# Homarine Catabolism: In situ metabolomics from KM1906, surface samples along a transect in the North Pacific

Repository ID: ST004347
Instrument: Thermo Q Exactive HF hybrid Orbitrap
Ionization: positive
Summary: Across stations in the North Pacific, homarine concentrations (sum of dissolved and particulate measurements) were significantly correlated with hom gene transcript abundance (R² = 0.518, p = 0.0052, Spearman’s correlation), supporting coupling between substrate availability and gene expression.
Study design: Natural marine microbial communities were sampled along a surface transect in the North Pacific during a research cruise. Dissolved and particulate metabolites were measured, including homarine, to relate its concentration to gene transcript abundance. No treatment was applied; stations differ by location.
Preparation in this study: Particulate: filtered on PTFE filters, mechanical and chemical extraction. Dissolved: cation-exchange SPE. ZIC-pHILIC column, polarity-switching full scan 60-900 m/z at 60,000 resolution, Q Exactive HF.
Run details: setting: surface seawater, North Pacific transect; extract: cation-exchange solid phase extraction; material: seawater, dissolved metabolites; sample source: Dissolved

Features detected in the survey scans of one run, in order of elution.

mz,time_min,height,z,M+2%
250.018,14.59,3.8e4,-,-
709.995,14.59,3.0e4,-,-
470.882,14.59,2.4e4,-,-
484.962,14.59,2.2e4,-,-
440.993,14.59,1.8e4,-,-
670.982,14.59,1.7e4,-,-
142.996,14.59,1.6e4,-,-
211.097,14.59,1.5e4,-,-
465.926,14.61,2.9e4,-,-
284.295,14.61,1.5e4,-,-
711.892,14.62,2.9e4,-,-
832.903,14.62,2.8e4,-,-
161.059,14.62,2.3e4,-,-
369.967,14.62,2.0e4,-,-
695.915,14.62,1.9e4,-,-
675.937,14.62,1.8e4,-,-
159.149,14.62,1.6e4,-,-
596.898,14.64,3.3e4,-,-
109.076,14.64,1.5e4,-,-
700.870,14.64,1.5e4,-,-
251.991,14.65,6.4e4,-,-
717.909,14.65,5.6e4,-,-
486.859,14.65,4.4e4,-,-
722.865,14.65,3.1e4,-,-
445.949,14.65,2.2e4,-,-
721.803,14.65,2.2e4,-,-
680.893,14.65,2.0e4,-,-
281.009,14.65,1.9e4,-,-
215.961,14.65,1.6e4,-,-
153.957,14.65,1.6e4,-,-
607.871,14.67,4.0e4,-,-
412.892,14.67,3.7e4,-,-
601.853,14.67,3.0e4,-,-
604.912,14.67,1.9e4,-,-
317.991,14.67,1.6e4,-,-
107.061,14.67,1.5e4,-,-
73.077,14.67,1.5e4,-,-
612.825,14.68,2.8e4,-,-
335.910,14.68,2.0e4,-,-
127.076,14.68,1.6e4,-,-
207.018,14.68,1.5e4,-,-
297.898,14.70,4.4e4,-,-
333.969,14.70,3.7e4,-,-
144.934,14.70,3.1e4,-,-
497.832,14.70,2.5e4,-,-
460.815,14.70,2.5e4,-,-
166.015,14.72,6.4e4,-,-
338.924,14.72,5.5e4,-,-
278.862,14.72,5.2e4,-,-
264.884,14.72,3.9e4,-,-
158.913,14.72,3.5e4,-,-
401.870,14.72,2.4e4,-,-
455.860,14.72,2.2e4,-,-
198.944,14.72,2.1e4,-,-
276.965,14.72,2.1e4,-,-
341.862,14.72,1.8e4,-,-
384.833,14.72,1.8e4,-,-
439.829,14.72,1.7e4,-,-
244.024,14.74,5.1e4,-,-
340.865,14.74,5.0e4,-,-
224.979,14.74,5.0e4,-,-
417.847,14.74,4.3e4,-,-
404.819,14.74,3.3e4,-,-
502.787,14.74,3.3e4,-,-
405.913,14.74,2.9e4,-,-
77.039,14.74,2.8e4,-,-
360.906,14.74,2.4e4,-,-
322.947,14.74,2.0e4,-,-
281.983,14.74,1.8e4,-,-
151.097,14.74,1.6e4,-,-
217.941,14.74,1.6e4,-,-
319.880,14.75,3.0e4,-,-
306.852,14.75,3.0e4,-,-
166.917,14.75,2.5e4,-,-
199.930,14.75,2.2e4,-,-
222.912,14.75,2.2e4,-,-
258.968,14.75,2.0e4,-,-
318.893,14.75,1.6e4,-,-
618.805,14.75,1.6e4,-,-
239.923,14.77,6.2e4,-,-
420.878,14.77,4.1e4,-,-
180.895,14.77,4.0e4,-,-
498.856,14.77,4.0e4,-,-
300.928,14.77,3.5e4,-,-
342.900,14.77,3.1e4,-,-
238.889,14.77,2.7e4,-,-
373.950,14.77,2.6e4,-,-
205.947,14.77,2.6e4,-,-
270.885,14.77,2.4e4,-,-
442.860,14.77,2.1e4,-,-
220.887,14.77,1.6e4,-,-
304.861,14.77,1.6e4,-,-
223.945,14.78,3.2e4,-,-
360.868,14.78,2.6e4,-,-
276.976,14.78,2.4e4,-,-
216.160,14.78,1.5e4,-,-
101.060,14.80,2.3e4,-,-
520.838,14.80,2.0e4,-,-
198.896,14.80,1.5e4,-,-
77.039,14.82,2.5e4,-,-
